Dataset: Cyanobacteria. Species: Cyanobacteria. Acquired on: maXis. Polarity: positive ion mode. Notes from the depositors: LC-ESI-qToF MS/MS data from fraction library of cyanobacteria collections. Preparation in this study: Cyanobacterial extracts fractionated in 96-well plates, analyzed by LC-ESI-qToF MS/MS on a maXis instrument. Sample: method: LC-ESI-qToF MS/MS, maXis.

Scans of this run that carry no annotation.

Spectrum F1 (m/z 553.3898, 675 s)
{"productMz": [497.2791, 498.2798, 550.6284, 508.5370, 499.2804, 550.5557, 551.6274, 509.5473, 441.2104, 551.3537, 318.7811, 342.3245, 147.1226, 304.8763, 492.5336, 550.7092, 535.6243, 215.1456, 248.1561, 313.3292, 109.0985, 550.8423], "height": [100, 39, 30, 15, 15, 13, 13, 11, 9, 8, 7, 7, 7, 7, 7, 6, 6, 6, 6, 6, 6, 6]}

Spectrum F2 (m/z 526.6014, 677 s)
{"productMz": [340.3565, 312.3257, 523.6020, 524.5999, 524.3535, 184.8899, 320.8603, 313.3257, 524.5591, 341.3615, 523.5306, 297.3347, 326.3351, 461.4187, 255.2852, 270.2892, 524.8542, 215.0552, 282.3056, 364.3553, 254.2819, 310.3506], "height": [100, 62, 60, 38, 37, 25, 23, 22, 17, 16, 14, 14, 14, 13, 12, 12, 12, 11, 11, 11, 11, 11]}

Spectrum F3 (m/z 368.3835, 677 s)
{"productMz": [282.3135, 326.3400, 327.3401, 308.3271, 184.8890, 301.2319, 309.3325, 283.3163, 284.3318, 366.1429, 159.9625, 285.2438, 328.3604, 285.0254, 298.3135, 135.0558], "height": [100, 55, 34, 28, 18, 12, 11, 9, 9, 8, 8, 8, 8, 7, 7, 7]}

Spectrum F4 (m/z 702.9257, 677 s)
{"productMz": [430.9126, 226.9492, 566.8857, 669.4584, 498.9041, 362.9313, 494.5586, 158.9656, 227.9525, 432.9185, 699.4965, 225.0822, 669.9399, 279.0797, 572.4468, 701.3913, 434.2124, 225.0444, 671.4758, 247.1996, 434.3535, 681.6160], "height": [100, 64, 31, 26, 19, 18, 15, 14, 13, 12, 11, 11, 11, 10, 9, 9, 8, 8, 8, 8, 8, 8]}

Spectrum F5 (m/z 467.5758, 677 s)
{"productMz": [448.4178, 465.2984, 156.1098, 226.9516, 265.9569, 402.8087, 301.1766, 134.1530, 401.0014, 227.0311, 369.2338, 436.4962, 191.1458, 242.2838, 464.3901, 465.5005, 305.2066, 353.8116, 216.9124, 464.5128, 465.3609, 287.1606], "height": [100, 77, 70, 65, 64, 58, 57, 56, 56, 53, 53, 53, 52, 52, 52, 49, 48, 48, 47, 40, 38, 32]}

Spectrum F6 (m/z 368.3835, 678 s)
{"productMz": [282.3154, 326.3416, 327.3431, 308.3274, 283.3187, 162.0234, 102.0650, 241.0272, 235.1286, 281.2961, 278.2817, 350.3381, 184.8872, 252.8752, 312.3238, 202.9807, 232.8334, 135.0786, 285.3104, 324.2801], "height": [100, 57, 28, 26, 18, 16, 13, 11, 11, 11, 11, 11, 10, 10, 10, 10, 10, 9, 9, 8]}

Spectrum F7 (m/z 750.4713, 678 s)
{"productMz": [709.3763, 710.3784, 711.3779, 746.8483, 747.8503, 712.3779, 747.5804, 494.5647, 226.9506, 713.3718, 495.5706, 686.4393, 653.3278, 748.5836, 748.8625, 683.5330, 695.3273, 711.4844, 670.9792, 442.2852, 243.9402, 371.1531], "height": [100, 56, 51, 40, 30, 19, 15, 15, 11, 10, 10, 10, 9, 9, 8, 8, 8, 8, 7, 7, 6, 6]}

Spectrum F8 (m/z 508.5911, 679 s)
{"productMz": [506.5252, 256.2599, 505.5169, 284.2954, 371.1614, 488.5160, 226.9531, 257.2588, 506.3269, 270.3139, 505.3275, 197.0675, 453.8060, 302.7146, 352.3525, 336.8341, 439.1584, 207.1041, 348.1736, 379.3393, 366.7097, 456.1619], "height": [100, 24, 17, 16, 12, 11, 11, 10, 10, 10, 10, 9, 9, 8, 8, 8, 8, 8, 8, 7, 7, 7]}

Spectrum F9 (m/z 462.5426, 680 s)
{"productMz": [226.9485, 393.2120, 158.9635, 294.9471, 238.2506, 431.2846, 227.9641, 131.9628, 197.9709, 299.0145, 460.7724, 218.0742, 235.1317, 460.4763, 203.1395, 228.8996, 375.2573, 398.1086, 212.2362, 326.8780, 172.9803, 329.0020], "height": [100, 39, 36, 34, 26, 26, 25, 25, 24, 24, 22, 22, 22, 22, 21, 17, 17, 17, 16, 16, 16, 16]}

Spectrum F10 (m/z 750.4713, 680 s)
{"productMz": [709.3774, 711.3779, 710.3822, 712.3808, 746.8462, 747.8444, 226.9464, 694.3738, 695.3445, 747.5715, 494.5505, 634.9035, 158.9653, 748.5560, 693.3268, 635.4568, 252.8854, 500.4124, 669.9694, 710.2158, 748.6487, 748.8675], "height": [100, 63, 50, 23, 22, 18, 16, 10, 8, 8, 8, 6, 6, 6, 6, 5, 5, 5, 5, 5, 4, 4]}

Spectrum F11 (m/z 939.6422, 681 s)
{"productMz": [573.2466, 629.2344, 661.2633, 226.9512, 574.2534, 501.2232, 557.2518, 662.2617, 630.2425, 494.5652, 631.2508, 586.2419, 601.2334, 575.2548, 633.2723, 497.2407, 503.2455, 551.2739, 570.2241, 659.2768, 602.2389, 498.2340], "height": [100, 79, 68, 47, 41, 35, 35, 31, 29, 28, 19, 19, 18, 16, 16, 15, 13, 13, 13, 13, 13, 12]}

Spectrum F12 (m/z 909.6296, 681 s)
{"productMz": [226.9512, 631.2498, 537.2296, 629.2338, 907.5397, 581.2126, 556.2406, 632.2602, 630.2371, 587.2573, 906.5840, 555.2343, 158.9589, 571.2289, 504.2487, 613.2360, 582.2207, 905.5599, 541.2457, 535.2081, 538.2232, 539.2532], "height": [100, 83, 81, 77, 69, 51, 44, 42, 41, 37, 36, 36, 34, 33, 32, 32, 31, 29, 28, 27, 27, 27]}

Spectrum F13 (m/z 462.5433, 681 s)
{"productMz": [226.9490, 158.9644, 238.2546, 422.9117, 376.7433, 242.2871, 266.2935, 432.6501, 129.8296, 259.9119, 369.1799, 260.8624, 460.4270, 159.0826, 239.2604, 356.9701, 460.2808, 210.2208, 379.8438, 324.1831, 460.3757, 460.4654], "height": [100, 92, 81, 55, 50, 46, 44, 44, 41, 39, 39, 38, 38, 34, 34, 34, 34, 32, 32, 32, 31, 30]}

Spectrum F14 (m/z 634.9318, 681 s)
{"productMz": [226.9502, 430.9128, 158.9637, 362.9276, 633.4210, 498.9057, 632.4758, 631.4266, 431.9026, 273.1799, 510.5560, 165.0921, 220.1866, 196.0967, 364.9287, 508.6781, 281.1277, 631.5390, 283.3242, 416.8926, 632.6747, 102.0390], "height": [100, 61, 38, 31, 21, 19, 18, 13, 12, 10, 10, 9, 9, 9, 9, 9, 9, 9, 9, 9, 9, 8]}

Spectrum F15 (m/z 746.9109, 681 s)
{"productMz": [709.3794, 710.3818, 711.3776, 744.8270, 494.5771, 693.3469, 158.9587, 551.1129, 495.5811, 353.2537, 694.3516, 712.3871, 474.9418, 324.2548, 579.3807, 321.2480, 745.4100, 351.2144, 487.2609, 522.8237, 172.0003, 226.8750], "height": [100, 32, 25, 9, 6, 6, 6, 5, 5, 4, 4, 4, 4, 4, 4, 4, 4, 3, 3, 3, 3, 3]}

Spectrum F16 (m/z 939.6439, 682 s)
{"productMz": [573.2458, 661.2618, 629.2347, 574.2515, 662.2668, 601.2389, 557.2462, 630.2357, 575.2563, 558.2540, 663.2635, 226.9531, 617.2674, 597.2124, 494.5645, 571.2156, 515.2414, 937.5630, 553.2235, 158.9636, 497.2293, 634.8774], "height": [100, 53, 46, 38, 22, 20, 19, 17, 12, 12, 10, 9, 8, 8, 8, 7, 7, 7, 7, 7, 7, 7]}

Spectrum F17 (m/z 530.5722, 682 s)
{"productMz": [226.9495, 313.3263, 527.5569, 312.3233, 528.5502, 284.2933, 159.0978, 353.1118, 527.3965, 430.9052, 509.5495, 207.0987, 420.9008, 254.2920, 162.9386, 255.2808, 158.9609, 241.2678, 327.3494, 334.8106, 250.8833, 486.2119], "height": [100, 94, 91, 76, 50, 28, 26, 26, 26, 25, 25, 24, 24, 24, 23, 23, 23, 23, 22, 22, 22, 22]}

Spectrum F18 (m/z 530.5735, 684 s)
{"productMz": [527.5552, 226.9503, 528.5526, 313.3350, 312.3274, 158.9626, 340.3555, 326.3440, 341.3531, 485.2295, 123.1096, 509.5605, 527.8095, 513.1948, 166.8561, 526.5673, 430.9124, 218.9954, 254.2770, 192.0879, 337.3864, 314.3349], "height": [100, 91, 66, 48, 37, 30, 30, 24, 24, 22, 21, 21, 19, 18, 17, 16, 16, 15, 15, 15, 15, 14]}

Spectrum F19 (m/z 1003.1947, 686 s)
{"productMz": [494.6773, 227.0030, 495.6769, 363.0062, 496.6829, 431.0052, 498.9962, 175.1232, 939.7928, 480.6549, 252.9495, 703.0249, 244.9047, 764.1336, 558.3571, 762.0114, 873.5008, 309.3440, 846.9412, 1001.4004, 727.4693, 337.0035], "height": [100, 33, 28, 14, 14, 10, 9, 9, 9, 8, 8, 8, 8, 7, 7, 7, 7, 7, 7, 7, 7, 6]}

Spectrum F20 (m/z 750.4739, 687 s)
{"productMz": [709.7032, 711.7051, 710.7069, 712.7072, 693.6661, 713.7072, 694.6667, 747.1852, 748.1963, 653.6130, 227.0517, 695.6652], "height": [100, 54, 50, 17, 8, 6, 4, 4, 3, 3, 3, 2]}

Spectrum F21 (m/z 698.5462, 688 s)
{"productMz": [227.0526, 431.1055, 567.1498, 159.0379, 499.1184, 363.0994, 430.9849, 432.1138, 441.4719, 273.2711, 641.8520, 695.7985, 277.2671, 494.7828, 664.2533, 511.5934, 696.9498, 295.0813, 518.7861, 217.0184, 439.5229, 696.7277], "height": [100, 49, 29, 29, 24, 23, 19, 17, 17, 16, 16, 16, 16, 16, 16, 15, 15, 15, 14, 14, 14, 14]}

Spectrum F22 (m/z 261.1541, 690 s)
{"productMz": [179.0701, 207.0121, 245.8425], "height": [100, 94, 79]}

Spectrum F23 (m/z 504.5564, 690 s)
{"productMz": [437.4322, 227.0500, 321.0058, 501.5695, 501.6111, 286.8241, 184.9723, 305.7311, 488.7284, 499.4249, 499.5628, 201.2533, 369.3360, 371.3277, 389.0090, 441.1561, 339.3264, 392.9607, 449.1860, 489.7481, 502.1510, 501.5223], "height": [100, 97, 97, 94, 88, 84, 74, 70, 65, 65, 65, 61, 61, 61, 61, 61, 59, 59, 59, 58, 57, 55]}

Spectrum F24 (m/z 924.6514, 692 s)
{"productMz": [921.0109, 553.5222, 554.5241, 552.5176, 922.4355, 922.0079, 920.0025, 537.4674, 555.5308, 833.9593, 227.0512, 832.9533, 641.5727, 566.5397, 551.5221, 520.4876, 494.4881, 480.4628, 923.0091, 591.5413, 608.5131, 613.5281], "height": [100, 78, 66, 48, 44, 35, 31, 29, 27, 26, 17, 16, 15, 15, 14, 13, 13, 12, 12, 11, 11, 11]}

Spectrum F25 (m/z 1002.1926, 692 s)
{"productMz": [494.7906, 495.7932, 227.0535, 629.5139, 497.7971, 431.1002, 363.0906, 559.4722, 862.4325, 499.1270, 771.2264, 703.1956, 272.3078, 941.0129, 273.1756, 313.2669, 295.0680, 447.1760, 893.9186, 525.0678, 599.7854, 946.9291], "height": [100, 51, 18, 14, 14, 14, 14, 13, 12, 10, 10, 9, 9, 9, 9, 9, 8, 8, 8, 8, 8, 8]}

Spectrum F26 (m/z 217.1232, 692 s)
{"productMz": [215.2605, 180.9903, 134.1537, 172.1879, 173.1845, 194.0752, 176.2206, 215.2209], "height": [100, 96, 80, 78, 75, 75, 69, 67]}

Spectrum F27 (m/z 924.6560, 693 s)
{"productMz": [921.0077, 922.0116, 922.4270, 552.5198, 553.5215, 642.5800, 554.5197, 640.5740, 919.9896, 641.5770, 645.5650, 551.5024, 643.5906, 227.0524, 799.9056, 923.0305, 495.7883, 515.5219, 431.1072, 653.5977, 480.4752, 889.9473], "height": [100, 56, 56, 54, 39, 29, 26, 24, 21, 21, 19, 18, 15, 13, 12, 11, 10, 10, 10, 9, 9, 9]}

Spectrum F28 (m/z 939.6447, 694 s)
{"productMz": [573.5074, 629.5229, 661.5624, 574.5109, 662.5632, 630.5258, 557.5044, 601.5142, 575.5141, 501.4527, 631.5315, 558.5086, 585.5098, 633.5578, 937.9644, 602.5192, 227.0521, 570.4768, 497.4576, 586.5148, 635.1641, 526.4637], "height": [100, 79, 64, 47, 31, 30, 20, 15, 14, 12, 9, 7, 6, 6, 6, 5, 5, 4, 4, 4, 4, 4]}

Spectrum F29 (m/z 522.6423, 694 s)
{"productMz": [520.8114, 184.9720, 439.2766, 384.3784, 520.4948, 466.3611, 139.1729, 147.0468, 474.0267, 520.7327, 227.0469, 489.5244, 337.0823, 455.6977, 480.5235, 232.7419, 457.5310, 217.0211, 441.3817, 225.1373, 465.7213, 505.5779], "height": [100, 63, 38, 34, 32, 31, 28, 26, 26, 26, 25, 25, 24, 24, 24, 24, 24, 23, 23, 22, 22, 22]}

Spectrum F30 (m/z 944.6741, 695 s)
{"productMz": [940.9891, 941.9960, 574.5099, 662.5674, 630.5231, 575.5133, 573.5061, 661.5637, 629.5212, 631.5309, 942.9987, 663.5650, 576.5190, 557.5046, 601.5185, 558.5102, 664.5667, 602.5137, 515.4810, 227.0532, 607.5319, 438.7059], "height": [100, 71, 53, 47, 34, 31, 31, 20, 19, 15, 15, 14, 9, 9, 8, 8, 7, 7, 6, 6, 6, 5]}
